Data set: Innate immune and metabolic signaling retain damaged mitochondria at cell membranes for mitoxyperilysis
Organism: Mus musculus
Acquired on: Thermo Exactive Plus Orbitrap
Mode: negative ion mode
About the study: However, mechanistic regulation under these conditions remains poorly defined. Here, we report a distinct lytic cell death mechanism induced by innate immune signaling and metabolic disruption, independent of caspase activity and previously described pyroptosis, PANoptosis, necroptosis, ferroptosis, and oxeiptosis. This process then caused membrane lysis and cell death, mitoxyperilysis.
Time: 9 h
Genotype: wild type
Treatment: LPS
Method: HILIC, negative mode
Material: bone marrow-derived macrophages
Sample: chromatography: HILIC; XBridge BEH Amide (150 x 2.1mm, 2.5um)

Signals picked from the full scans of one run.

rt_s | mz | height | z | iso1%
266 | 239.903 | 4.7e4 | - | -
266 | 249.849 | 4.6e4 | - | -
266 | 186.898 | 4.4e4 | - | -
269 | 353.049 | 6.6e5 | 1 | 16
269 | 256.028 | 4.2e5 | - | -
269 | 165.023 | 2.4e5 | 1 | 5
269 | 155.035 | 6.5e4 | - | -
269 | 290.083 | 4.3e4 | 2 | 38
269 | 291.989 | 4.2e4 | - | -
271 | 185.028 | 4.4e5 | - | -
271 | 263.023 | 3.6e5 | 1 | 10
271 | 155.002 | 3.0e5 | - | -
271 | 202.054 | 1.6e5 | - | -
271 | 61.993 | 6.1e4 | - | -
271 | 413.200 | 5.5e4 | - | -
274 | 165.041 | 6.7e5 | 1 | 3
274 | 156.996 | 2.0e5 | - | -
274 | 241.217 | 1.3e5 | - | -
274 | 151.007 | 9.6e4 | - | -
274 | 132.970 | 6.4e4 | - | -
274 | 149.010 | 5.0e4 | - | -
274 | 151.040 | 4.4e4 | - | -
274 | 80.965 | 4.1e4 | - | -
276 | 167.038 | 8.4e5 | 1 | 3
276 | 149.061 | 7.2e5 | 1 | 7
276 | 217.108 | 4.8e5 | 1 | 7
276 | 339.327 | 2.8e5 | 1 | 19
276 | 199.017 | 1.3e5 | 1 | 9
276 | 325.311 | 1.2e5 | 1 | 20
276 | 228.070 | 1.0e5 | - | -
276 | 200.002 | 9.9e4 | - | -
276 | 239.202 | 8.7e4 | 1 | 14
276 | 225.062 | 6.0e4 | - | -
276 | 79.957 | 5.8e4 | - | -
276 | 141.017 | 5.4e4 | - | -
276 | 166.040 | 4.5e4 | - | -
276 | 164.986 | 4.2e4 | - | -
276 | 235.101 | 4.1e4 | - | -
279 | 133.992 | 7.5e5 | 1 | 2
279 | 199.170 | 5.4e5 | 1 | 9
279 | 241.996 | 5.2e5 | - | -
279 | 136.991 | 3.6e5 | - | -
279 | 182.046 | 3.2e5 | 1 | 5
279 | 249.153 | 2.8e5 | 1 | 11
279 | 311.295 | 1.8e5 | 1 | 21
279 | 242.994 | 1.6e5 | 2 | 16
279 | 434.237 | 1.4e5 | 1 | 25
279 | 197.155 | 1.2e5 | 1 | 9
279 | 199.028 | 9.0e4 | - | -
279 | 483.169 | 7.5e4 | 1 | 32
279 | 167.002 | 6.6e4 | - | -
279 | 289.087 | 5.5e4 | - | -
279 | 297.280 | 4.4e4 | 1 | 22
279 | 165.019 | 4.1e4 | - | -
281 | 152.986 | 9.8e5 | 1 | 2
281 | 473.218 | 7.3e5 | 1 | 28
281 | 197.049 | 5.3e5 | 1 | 4
281 | 410.237 | 9.3e4 | 1 | 25
281 | 242.498 | 6.9e4 | - | -
281 | 127.040 | 6.1e4 | - | -
281 | 412.253 | 5.2e4 | - | -
281 | 83.050 | 4.2e4 | - | -
281 | 120.960 | 4.2e4 | - | -
284 | 197.808 | 1.1e6 | - | -
284 | 390.268 | 1.0e6 | 1 | 19
284 | 195.811 | 8.6e5 | - | -
284 | 449.174 | 7.2e5 | 1 | 24
284 | 199.805 | 5.1e5 | - | -
284 | 197.059 | 1.9e5 | - | -
284 | 697.471 | 1.7e5 | 1 | 51
284 | 213.077 | 1.5e5 | - | -
284 | 173.014 | 1.4e5 | - | -
284 | 175.011 | 1.0e5 | - | -
284 | 201.802 | 8.8e4 | - | -
284 | 303.233 | 8.0e4 | 1 | 22
284 | 155.144 | 8.0e4 | - | -
284 | 164.018 | 6.6e4 | - | -
284 | 183.033 | 5.7e4 | - | -
284 | 94.990 | 5.3e4 | - | -
286 | 281.249 | 4.5e5 | 1 | 14
286 | 386.237 | 2.0e5 | 1 | 22
286 | 374.237 | 6.1e4 | - | -
286 | 669.439 | 5.7e4 | 1 | 54
286 | 376.252 | 4.0e4 | - | -
289 | 362.237 | 1.0e6 | 1 | 17
289 | 360.221 | 4.8e5 | 1 | 18
289 | 269.248 | 3.3e5 | 1 | 16
289 | 140.986 | 2.8e5 | - | -
289 | 138.020 | 2.6e5 | 1 | 5
289 | 215.999 | 2.1e5 | 2 | 17
289 | 213.186 | 1.7e5 | 1 | 12
289 | 135.045 | 5.1e4 | - | -
289 | 247.191 | 4.7e4 | - | -
289 | 327.233 | 4.5e4 | - | -
291 | 137.024 | 9.8e5 | 1 | 6
291 | 121.030 | 4.5e5 | 1 | 5
291 | 229.039 | 3.4e5 | 1 | 6
291 | 334.206 | 2.1e5 | 1 | 17
291 | 112.986 | 1.2e5 | - | -
291 | 182.989 | 9.6e4 | - | -
